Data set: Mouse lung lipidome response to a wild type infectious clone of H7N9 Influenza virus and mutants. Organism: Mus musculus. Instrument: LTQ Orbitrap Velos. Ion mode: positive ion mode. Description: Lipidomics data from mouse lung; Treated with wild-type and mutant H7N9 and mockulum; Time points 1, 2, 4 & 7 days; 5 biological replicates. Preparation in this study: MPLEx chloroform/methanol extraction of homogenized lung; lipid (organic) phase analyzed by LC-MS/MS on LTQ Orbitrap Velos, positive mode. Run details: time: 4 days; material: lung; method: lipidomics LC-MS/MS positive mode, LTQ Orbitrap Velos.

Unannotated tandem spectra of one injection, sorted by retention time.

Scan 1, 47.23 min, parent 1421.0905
685.685 20
703.626 557
717.614 46
718.640 756
732.701 80
900.755 37
901.694 999

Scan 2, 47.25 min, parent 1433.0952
703.599 579
717.661 32
730.588 765
744.617 89
913.596 999
914.380 33

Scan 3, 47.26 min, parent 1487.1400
703.639 362
704.652 470
705.664 287
730.668 89
731.613 94
756.777 95
757.703 116
782.689 464
783.656 912
784.660 554
797.693 109
965.781 436
966.771 999
967.745 835

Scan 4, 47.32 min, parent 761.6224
183.985 999
184.921 203
283.044 44
504.067 45
505.277 43
506.173 32
576.537 40
621.747 88
702.621 113
703.525 37
719.652 78
742.558 47
743.585 223
744.599 67

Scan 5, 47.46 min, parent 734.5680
184.001 999
184.970 117
551.652 26
552.615 44
675.596 40
676.540 108
717.640 96

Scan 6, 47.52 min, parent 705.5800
124.999 29
184.072 999
185.076 253
186.077 108

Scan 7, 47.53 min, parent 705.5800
184.064 999
185.039 335
186.068 146
687.638 167

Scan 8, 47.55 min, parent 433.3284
98.984 999
109.101 23
149.023 382
208.952 89
210.949 142
414.333 40
415.340 81

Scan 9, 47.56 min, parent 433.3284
127.077 656
141.064 667
148.987 187
275.122 982
289.153 999
293.178 319
307.184 269
319.071 71
320.948 500
322.060 64
322.926 318
414.367 114
415.392 438
416.449 163

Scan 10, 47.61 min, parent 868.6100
258.119 124
584.323 63
611.587 146
683.705 999
685.699 48
769.628 58
770.707 53
781.470 82
808.670 68
809.706 180
810.699 123
814.157 66
850.741 613
851.815 97

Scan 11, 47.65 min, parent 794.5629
184.000 999
577.577 67
609.676 22
653.687 226
735.514 113
776.611 40

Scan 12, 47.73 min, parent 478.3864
95.085 46
97.064 61
100.112 102
106.912 37
127.110 65
149.022 59
184.072 999
185.068 36
230.935 33
304.192 38
342.930 35
411.358 30
419.252 133
460.334 66

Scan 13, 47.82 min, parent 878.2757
280.995 188
355.086 999
371.148 343
429.102 288
445.220 241
503.103 360
577.194 165
623.618 164
695.603 141
815.122 470
818.662 143
819.643 405
859.840 186
860.643 308

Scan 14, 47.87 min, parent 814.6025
183.970 108
627.570 54
628.594 84
629.573 999
673.551 165
756.629 68
796.621 30

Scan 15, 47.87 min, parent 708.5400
124.999 73
184.073 999
185.076 261
186.077 122

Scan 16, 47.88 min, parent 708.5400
183.967 999
184.976 292
185.978 136

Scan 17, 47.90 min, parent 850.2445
183.928 308
355.043 745
371.039 277
429.113 208
445.116 273
503.129 237
512.298 430
577.209 217
665.652 386
790.560 231
814.499 237
815.233 999
831.695 241
832.595 463

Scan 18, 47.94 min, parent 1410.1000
703.589 562
704.603 608
705.661 33
706.593 759
707.570 667
717.621 43
718.668 45
720.619 90
721.617 83
887.797 28
889.653 884
890.644 999
891.405 25
1351.041 34

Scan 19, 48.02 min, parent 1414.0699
706.612 578
707.612 999
708.597 565
720.598 70
721.703 138
722.687 82
889.704 33
890.639 46
891.645 39
1355.106 62

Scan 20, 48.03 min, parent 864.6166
183.991 53
540.666 52
653.811 61
677.521 53
679.592 519
728.748 178
768.031 45
801.339 49
804.684 54
805.782 75
806.650 999
807.545 74
819.563 46
846.721 265

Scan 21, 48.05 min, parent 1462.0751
706.618 910
707.619 797
720.621 112
721.699 110
756.609 850
757.625 999
770.650 137
771.711 173
889.829 30
890.695 51
939.763 62
940.694 70
1404.147 116

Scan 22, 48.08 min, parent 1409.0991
685.631 21
703.599 584
706.543 729
717.571 29
720.575 86
889.629 999

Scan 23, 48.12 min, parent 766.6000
184.051 999
185.145 29
364.371 39
480.416 32
496.497 188
583.567 112
624.719 44
625.593 489
707.580 446
708.630 132
721.623 215
734.741 37
748.597 86
749.601 44

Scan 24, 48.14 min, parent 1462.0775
706.589 820
707.220 25
720.653 131
756.583 999
770.636 137
889.656 48
939.693 70
1403.111 41

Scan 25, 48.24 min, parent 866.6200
184.066 278
568.438 80
625.634 80
681.670 999
683.545 82
728.672 107
785.725 60
803.337 121
806.674 136
807.696 294
808.717 361
828.286 52
848.560 535
849.339 124

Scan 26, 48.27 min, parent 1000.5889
371.169 269
378.147 428
555.436 356
659.691 359
706.687 302
806.626 999
817.904 272
828.717 294
853.636 308
940.573 464
941.800 878
964.784 343
982.795 484
989.803 270

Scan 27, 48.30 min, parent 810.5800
183.980 999
184.963 447
185.980 308
187.072 54
669.615 36
728.595 116

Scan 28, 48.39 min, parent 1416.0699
124.999 39
184.072 999
185.076 233
186.077 128
198.087 21

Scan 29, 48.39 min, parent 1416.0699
706.618 270
707.636 674
708.561 999
709.572 734
710.722 300
720.644 32
721.684 73
722.680 164
723.706 134
724.701 52
891.722 28
892.713 37
1357.240 76

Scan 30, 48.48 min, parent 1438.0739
706.620 984
707.614 36
720.646 130
731.713 30
732.624 999
733.250 44
746.635 144
889.683 59
915.670 77
1379.142 56

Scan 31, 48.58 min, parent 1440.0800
706.624 643
707.611 935
708.578 490
720.599 84
721.616 137
722.636 78
732.637 564
733.632 999
734.593 640
746.646 76
747.674 138
748.647 100
916.707 61
1381.136 120

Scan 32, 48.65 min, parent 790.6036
184.021 272
526.380 22
605.586 999
606.579 46
610.672 39
649.540 780
730.600 21
731.640 27
732.589 867
772.534 35

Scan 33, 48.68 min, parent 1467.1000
732.610 438
733.643 999
734.613 973
735.581 389
746.629 65
747.622 140
748.612 144
749.626 63
916.719 51
917.687 68
918.775 41
1408.146 62

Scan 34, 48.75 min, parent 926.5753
262.304 177
438.244 248
478.356 174
551.560 309
560.907 180
584.780 291
661.479 173
802.577 214
844.835 253
866.553 188
867.645 517
908.734 999
909.759 306
912.330 178

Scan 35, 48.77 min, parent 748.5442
183.967 999
362.225 27
364.228 32
496.316 33
564.535 65
565.561 57
688.523 317
689.527 254
730.573 540

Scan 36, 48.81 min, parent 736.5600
184.020 999
184.996 520
186.050 560
187.115 129
188.030 30
677.626 49
718.607 41

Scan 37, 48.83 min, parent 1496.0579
732.580 999
734.705 131
746.618 143
748.754 128
762.574 114
763.797 145
764.607 945
790.652 140
1003.349 80
1129.964 815
1130.875 419
1394.061 81
1437.229 246
1478.297 124

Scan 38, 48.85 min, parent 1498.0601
732.639 535
733.573 392
734.681 160
746.813 189
749.662 111
750.799 156
764.728 140
765.729 310
766.664 999
780.764 171
1131.361 138
1132.210 328
1133.033 171
1439.156 115

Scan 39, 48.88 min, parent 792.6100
184.032 148
607.651 105
623.567 999
651.600 122
732.668 24
733.598 48
734.615 90
774.641 71

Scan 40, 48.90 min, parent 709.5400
124.999 22
184.072 999
185.076 318
186.077 265
187.080 41

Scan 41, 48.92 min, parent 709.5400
184.005 999
184.980 406
185.987 331
186.983 56

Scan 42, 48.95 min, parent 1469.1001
98.984 21
124.999 74
184.072 999
185.076 243
186.077 175
187.081 42
195.799 21
329.319 21
382.397 21
653.431 22
1197.593 25
1263.111 36
1297.365 86
1441.304 26

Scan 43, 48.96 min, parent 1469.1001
732.623 199
733.739 587
734.779 476
735.661 823
736.667 999
737.670 478
738.734 249
748.748 105
749.745 97
750.671 166
764.546 188
920.731 75
1104.327 149
1411.160 132

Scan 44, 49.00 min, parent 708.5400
124.999 30
184.072 999
185.076 253
186.077 122

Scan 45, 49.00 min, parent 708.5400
184.003 999
184.988 333
185.987 157

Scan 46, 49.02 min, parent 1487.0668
571.551 116
572.556 153
695.564 116
696.570 173
706.603 659
720.666 100
732.659 389
746.691 99
747.761 99
754.646 559
755.654 999
756.629 928
782.648 902
796.669 139

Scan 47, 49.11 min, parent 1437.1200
703.797 36
704.767 46
705.750 618
719.828 29
732.578 884
733.621 60
734.587 36
746.555 88
888.719 56
915.624 999
916.643 78
917.614 43

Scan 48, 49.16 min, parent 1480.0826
730.621 31
732.611 487
733.717 404
746.737 110
747.720 130
748.656 999
749.630 929
762.726 94
763.725 47
916.033 21
932.749 39
1115.177 27
1421.552 40
1422.319 243

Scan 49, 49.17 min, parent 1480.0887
730.698 27
732.655 425
733.593 34
746.674 100
747.668 67
748.665 999
762.761 72
915.783 26
931.826 37
1421.188 143

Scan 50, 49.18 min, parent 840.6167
184.045 31
653.552 26
654.702 44
655.670 999
699.629 227
780.654 65
781.700 22
782.657 277
805.270 21
822.757 64

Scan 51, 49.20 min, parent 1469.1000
184.072 999
185.076 265
186.077 180
187.080 33
733.553 38
734.555 69
735.560 76
736.561 46
1297.802 28

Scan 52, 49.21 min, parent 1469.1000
732.619 176
733.679 578
734.645 937
735.630 999
736.649 570
737.638 159
747.736 71
748.681 133
749.676 161
750.729 93
917.754 60
918.687 81
919.732 41
1410.259 82

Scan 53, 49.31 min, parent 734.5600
184.046 999
185.014 311
186.021 106

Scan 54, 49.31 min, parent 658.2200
163.060 78
181.071 20
237.078 999
238.079 302
239.075 396
311.097 62
312.098 29
313.094 36

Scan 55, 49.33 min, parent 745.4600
124.999 33
146.981 158
184.072 999
185.076 70
313.273 28
562.480 142
621.482 124
686.474 24

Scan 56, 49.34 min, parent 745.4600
184.008 144
185.046 22
562.537 137
621.572 999
622.428 26
686.522 730
727.568 23

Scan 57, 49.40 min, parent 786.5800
120.966 35
124.999 41
164.008 59
184.072 999
185.076 369
186.077 366
187.080 80
623.500 43
645.482 166

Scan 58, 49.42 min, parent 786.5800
184.010 875
184.993 411
186.039 365
186.975 79
645.559 758
646.238 27
663.606 66
727.549 110
743.552 999

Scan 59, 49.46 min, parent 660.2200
163.059 90
164.059 30
165.056 42
184.072 230
237.078 979
238.078 557
239.074 999
240.076 257
241.071 136
301.057 22
311.097 38
312.096 29
313.094 71
315.091 20

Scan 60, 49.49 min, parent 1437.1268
705.833 108
706.614 928
707.599 745
720.664 105
721.630 132
732.578 890
733.613 999
734.622 157
746.644 121
747.725 135
915.670 89
916.764 238
917.716 134
1380.222 93

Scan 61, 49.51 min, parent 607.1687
132.952 100
162.996 760
184.017 351
207.080 61
237.012 999
265.268 183
266.281 174
267.330 84
268.328 50
311.049 722
321.327 54
385.114 786
532.615 60
589.539 76

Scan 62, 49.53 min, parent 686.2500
184.054 490
355.095 316
357.170 188
371.160 140
429.175 555
430.113 360
431.133 999
550.571 132
562.580 225
609.252 614
626.523 206
627.517 131
668.500 282
669.385 130

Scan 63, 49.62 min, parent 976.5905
348.133 284
360.183 267
512.588 276
584.503 364
594.503 268
719.581 317
720.740 242
762.021 338
764.875 303
782.593 613
846.588 555
917.838 413
958.931 999
967.821 480

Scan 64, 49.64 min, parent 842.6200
184.068 85
655.691 97
656.660 165
657.651 999
658.638 26
701.687 25
782.804 68
783.605 111
784.630 500
804.662 23
824.586 141

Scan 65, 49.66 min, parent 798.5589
184.021 802
184.890 32
385.413 57
414.303 184
478.449 57
496.424 38
613.707 73
614.594 100
615.672 98
657.649 28
738.620 485
739.569 396
780.634 999
781.617 40

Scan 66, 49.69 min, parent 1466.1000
732.651 562
733.647 999
734.631 554
735.376 22
746.670 79
747.673 139
748.713 93
915.746 31
916.725 56
917.786 44
1407.249 57

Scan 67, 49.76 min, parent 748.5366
184.039 329
361.313 234
388.282 999
389.112 27
564.546 34
565.629 37
607.582 35
688.570 169
689.554 144
730.606 317

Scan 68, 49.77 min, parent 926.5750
623.664 132
665.541 133
671.764 141
726.465 140
743.836 120
764.392 133
780.629 217
782.604 223
798.370 559
844.554 140
867.094 303
867.726 334
890.707 204
908.651 999

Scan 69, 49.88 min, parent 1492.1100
732.637 597
733.620 890
734.609 524
746.654 84
747.633 126
748.647 78
758.648 598
759.639 999
760.613 566
772.582 77
773.629 149
774.629 95
942.712 56
1433.161 116

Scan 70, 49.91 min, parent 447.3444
85.115 196
99.078 175
141.100 780
148.977 64
289.163 999
307.198 412
431.131 60

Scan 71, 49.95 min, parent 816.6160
91.054 41
93.069 32
95.085 30
105.069 35
119.085 54
124.999 29
131.085 23
133.100 43
184.072 999
185.076 58
203.179 44
389.303 101
631.559 32
675.532 124

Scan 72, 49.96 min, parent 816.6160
184.010 70
629.702 21
631.619 185
675.587 999
676.320 36
758.639 303
798.652 53

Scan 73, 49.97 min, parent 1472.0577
575.470 233
690.585 344
714.677 308
732.533 538
735.592 276
740.610 700
750.585 187
754.679 321
758.871 476
766.747 236
782.702 585
897.809 308
1368.752 190
1413.141 999

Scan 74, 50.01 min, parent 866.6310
184.070 108
610.445 45
681.689 999
692.616 38
725.640 148
784.669 35
790.755 55
806.765 223
807.730 133
808.631 193
819.444 34
830.738 38
848.764 297
849.594 41

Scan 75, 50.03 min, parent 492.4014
90.125 51
92.945 51
97.951 44
104.107 80
149.022 298
184.072 999
200.017 54
229.831 51
244.175 75
279.697 62
442.947 57
477.892 55

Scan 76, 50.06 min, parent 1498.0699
496.442 257
732.605 881
734.182 250
740.667 463
746.738 228
749.674 176
762.673 300
766.598 999
853.751 152
874.637 156
1339.484 174
1367.158 296
1441.321 149
1480.108 235

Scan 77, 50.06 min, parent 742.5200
91.054 24
95.085 34
109.101 29
119.085 26
121.101 22
146.981 100
184.072 999
313.272 114
314.275 167
315.278 58
537.486 42
559.468 41
599.491 28
601.508 179

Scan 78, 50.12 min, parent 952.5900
234.165 245
294.003 186
353.198 407
527.265 281
552.493 230
568.611 290
628.672 235
656.607 276
714.605 228
722.598 317
758.541 285
873.727 184
892.698 226
934.766 999

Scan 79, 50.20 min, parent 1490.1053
732.623 851
746.696 116
758.635 999
772.627 142
915.685 46
941.710 56
1431.184 54

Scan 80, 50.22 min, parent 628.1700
237.078 999
238.078 293
239.074 392
311.096 28
313.094 30
341.303 23
357.066 36

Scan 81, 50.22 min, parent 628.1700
237.026 999
238.028 367
239.030 564
311.075 144
312.067 73
313.064 126
341.307 275
342.355 66
579.117 48
610.516 43
611.169 84

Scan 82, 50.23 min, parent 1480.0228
599.589 155
721.720 476
722.678 578
723.586 452
732.621 339
733.724 538
740.582 211
741.647 193
748.719 999
749.667 843
758.756 289
759.693 379
760.758 660
761.586 167

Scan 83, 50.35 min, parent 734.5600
184.021 999
185.005 261
186.006 105

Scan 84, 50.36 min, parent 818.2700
184.075 208
281.039 389
355.039 327
371.113 227
429.094 595
445.123 232
503.082 999
519.168 171
633.641 193
676.494 913
677.583 542
740.584 153
741.315 410
755.452 212

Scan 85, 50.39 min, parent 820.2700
184.028 775
281.053 347
371.110 249
429.184 293
430.082 235
431.090 409
503.148 420
504.154 437
505.132 999
742.392 205
743.232 626
757.264 419
761.607 447
802.657 199

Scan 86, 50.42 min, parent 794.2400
103.886 31
135.098 22
145.902 23
184.072 999
185.075 117
237.075 32
239.073 32
353.189 23
355.070 37
357.065 49
359.053 24
574.585 24
586.442 28
614.749 28

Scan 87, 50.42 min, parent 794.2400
184.086 142
357.136 121
431.096 306
433.200 136
447.271 120
449.151 135
505.171 458
506.174 297
507.188 478
652.578 263
653.672 255
744.044 171
745.125 999
759.215 513

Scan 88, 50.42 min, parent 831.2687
146.981 729
184.072 450
339.287 78
489.233 38
625.514 135
626.518 62
647.497 999
648.501 499
771.488 136
772.491 61

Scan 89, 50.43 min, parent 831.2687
647.561 149
648.605 89
771.580 999
772.594 455

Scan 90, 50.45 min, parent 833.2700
183.982 929
185.045 60
355.071 58
356.162 23
478.430 25
647.524 54
648.576 155
649.563 122
650.639 67
772.596 197
773.596 999
774.563 225
814.630 146
815.637 99

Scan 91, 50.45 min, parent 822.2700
183.981 999
283.051 250
431.105 299
432.137 267
505.233 818
506.180 466
507.194 539
745.174 839
759.340 542
761.826 253
762.549 563
763.601 355
803.579 205
804.603 651
